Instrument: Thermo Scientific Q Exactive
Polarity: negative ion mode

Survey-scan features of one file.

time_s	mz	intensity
850	214.955	6.4e4
850	434.794	6.1e4
850	686.811	5.5e4
850	356.922	5.2e4
850	299.989	5.1e4
850	258.945	4.6e4
850	454.880	4.5e4
850	139.994	4.5e4
850	590.831	4.4e4
850	172.985	4.3e4
851	450.921	4.0e5
851	256.947	3.3e5
851	192.957	2.8e5
851	296.882	2.6e5
851	490.856	2.5e5
851	394.859	2.4e5
851	452.901	2.1e5
851	354.924	2.1e5
851	198.897	1.5e5
851	290.934	1.3e5
851	492.836	1.2e5
851	588.833	1.2e5
851	458.191	1.1e5
851	171.957	9.6e4
851	118.927	9.5e4
851	492.854	9.4e4
851	407.089	8.8e4
851	388.911	8.6e4
851	432.815	8.5e4
851	336.971	7.8e4
851	328.890	7.3e4
851	214.905	7.1e4
851	97.977	7.0e4
851	336.836	7.0e4
851	590.813	6.6e4
851	396.838	6.0e4
851	548.898	5.9e4
851	184.072	5.8e4
851	239.968	5.4e4
851	337.945	5.2e4
851	356.903	5.2e4
851	494.834	5.2e4
851	376.906	4.8e4
851	508.885	4.8e4
851	454.898	4.8e4
851	298.880	4.7e4
851	292.827	4.7e4
851	450.122	4.6e4
851	530.791	4.4e4
851	396.979	4.2e4
851	356.941	4.1e4
853	451.126	2.8e5
853	511.146	2.7e5
853	229.093	1.0e5
853	609.123	1.0e5
853	106.041	9.5e4
853	510.143	4.7e4
853	648.854	4.2e4
853	298.861	4.0e4
854	352.145	1.7e5
854	412.166	1.5e5
854	374.949	1.3e5
854	158.924	1.2e5
854	160.968	1.0e5
854	157.930	7.2e4
854	335.138	6.9e4
854	123.858	5.0e4
856	116.959	1.4e5
856	472.207	9.8e4
856	280.043	8.2e4
856	116.978	6.1e4
856	230.913	6.0e4
856	270.935	5.4e4
856	95.985	4.9e4
856	252.039	4.3e4
857	416.145	7.1e4
861	114.975	5.6e4
861	121.014	4.9e4
861	126.950	4.2e4
863	120.012	1.1e5
863	154.123	5.7e4
864	136.891	3.8e5
864	135.894	1.3e5
866	137.035	7.8e4
866	255.013	7.5e4
866	157.005	6.5e4
866	132.900	6.1e4
866	161.944	4.3e4
866	137.892	4.2e4
867	157.054	4.1e5
867	110.072	8.0e4
867	155.059	4.8e4
867	114.976	4.8e4
868	76.970	2.3e5
868	270.003	2.1e5
868	93.046	1.5e5
868	77.015	1.2e5
868	96.977	9.0e4
868	248.072	4.9e4
870	96.969	1.4e5
